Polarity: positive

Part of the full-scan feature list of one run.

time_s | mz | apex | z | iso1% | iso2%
703 | 286.131 | 7.1e0 | - | - | -
704 | 140.994 | 2.1e1 | - | - | -
704 | 497.353 | 2.0e1 | - | - | -
704 | 102.133 | 6.1e0 | - | - | -
705 | 489.269 | 4.1e1 | - | - | -
706 | 143.965 | 3.4e1 | - | - | -
706 | 253.065 | 8.4e0 | - | - | -
706 | 111.985 | 8.3e0 | - | - | -
706 | 271.062 | 7.1e0 | - | - | -
706 | 571.245 | 6.1e0 | - | - | -
706 | 110.524 | 6.1e0 | - | - | -
706 | 137.971 | 1.0e1 | - | - | -
707 | 159.969 | 1.0e1 | - | - | -
707 | 337.287 | 2.8e1 | - | - | -
708 | 112.960 | 7.1e0 | - | - | -
708 | 128.965 | 1.8e1 | - | - | -
709 | 201.016 | 1.9e1 | - | - | -
709 | 454.312 | 1.3e1 | - | - | -
709 | 415.228 | 7.1e0 | - | - | -
709 | 113.969 | 4.6e1 | - | - | -
709 | 223.995 | 1.6e1 | - | - | -
709 | 165.992 | 1.3e1 | - | - | -
709 | 130.015 | 6.1e0 | - | - | -
710 | 424.374 | 8.1e0 | - | - | -
710 | 243.895 | 1.0e1 | - | - | -
711 | 489.277 | 4.1e1 | - | - | -
711 | 522.298 | 3.7e1 | - | - | -
711 | 115.970 | 2.8e1 | - | - | -
711 | 141.002 | 1.7e1 | - | - | -
711 | 572.445 | 1.8e1 | - | - | -
711 | 144.991 | 1.0e1 | - | - | -
711 | 158.011 | 7.1e0 | - | - | -
712 | 498.405 | 1.4e1 | - | - | -
712 | 139.993 | 4.8e1 | - | - | -
713 | 128.956 | 2.2e1 | - | - | -
713 | 512.439 | 8.1e0 | - | - | -
713 | 101.074 | 1.3e1 | - | - | -
713 | 529.425 | 1.2e1 | - | - | -
713 | 142.993 | 9.9e0 | - | - | -
714 | 143.963 | 2.9e1 | - | - | -
714 | 100.015 | 1.5e1 | - | - | -
714 | 145.965 | 1.5e1 | - | - | -
714 | 533.369 | 1.1e1 | - | - | -
715 | 441.367 | 2.0e1 | - | - | -
715 | 542.441 | 1.4e1 | - | - | -
716 | 489.351 | 2.9e1 | - | - | -
716 | 579.314 | 2.6e1 | - | - | -
716 | 117.968 | 1.6e1 | - | - | -
716 | 151.099 | 5.8e0 | - | - | -
716 | 423.336 | 2.9e1 | - | - | -
716 | 101.013 | 7.0e0 | - | - | -
717 | 446.331 | 1.4e1 | - | - | -
717 | 179.007 | 8.7e0 | - | - | -
717 | 423.343 | 3.1e1 | - | - | -
717 | 291.264 | 3.0e1 | - | - | -
717 | 367.351 | 1.4e1 | - | - | -
717 | 138.984 | 1.3e1 | - | - | -
717 | 497.354 | 1.3e1 | - | - | -
717 | 142.997 | 1.2e1 | - | - | -
718 | 528.423 | 3.5e1 | - | - | -
718 | 572.438 | 1.5e1 | - | - | -
718 | 101.514 | 1.0e1 | - | - | -
718 | 185.993 | 1.0e1 | - | - | -
718 | 141.004 | 1.8e1 | - | - | -
719 | 597.322 | 1.6e1 | - | - | -
719 | 165.992 | 1.4e1 | - | - | -
720 | 125.975 | 1.0e1 | - | - | -
720 | 224.001 | 1.4e1 | - | - | -
720 | 542.457 | 8.1e0 | - | - | -
721 | 579.303 | 4.1e1 | - | - | -
721 | 143.967 | 2.9e1 | - | - | -
721 | 128.953 | 1.5e1 | - | - | -
721 | 241.897 | 1.8e1 | - | - | -
721 | 201.015 | 1.8e1 | - | - | -
722 | 393.325 | 1.5e1 | - | - | -
722 | 424.374 | 3.7e1 | - | - | -
722 | 402.301 | 2.1e1 | - | - | -
722 | 138.989 | 1.1e1 | - | - | -
722 | 117.971 | 8.1e0 | - | - | -
723 | 580.306 | 1.4e1 | - | - | -
724 | 484.403 | 3.8e1 | - | - | -
724 | 140.999 | 2.6e1 | - | - | -
724 | 101.076 | 8.1e0 | - | - | -
724 | 153.967 | 7.1e0 | - | - | -
724 | 366.336 | 4.6e1 | - | - | -
724 | 112.521 | 2.2e1 | - | - | -
725 | 542.442 | 1.2e1 | - | - | -
725 | 144.991 | 9.6e0 | - | - | -
725 | 158.967 | 2.9e1 | - | - | -
725 | 485.405 | 1.4e1 | - | - | -
725 | 124.963 | 5.1e0 | - | - | -
726 | 113.970 | 3.7e1 | - | - | -
726 | 141.003 | 2.3e1 | - | - | -
726 | 157.003 | 1.2e1 | - | - | -
726 | 350.341 | 8.1e0 | - | - | -
727 | 394.364 | 1.7e1 | - | - | -
727 | 223.995 | 1.7e1 | - | - | -
727 | 489.352 | 1.7e1 | - | - | -
728 | 371.290 | 2.8e1 | - | - | -
728 | 349.307 | 2.2e1 | - | - | -
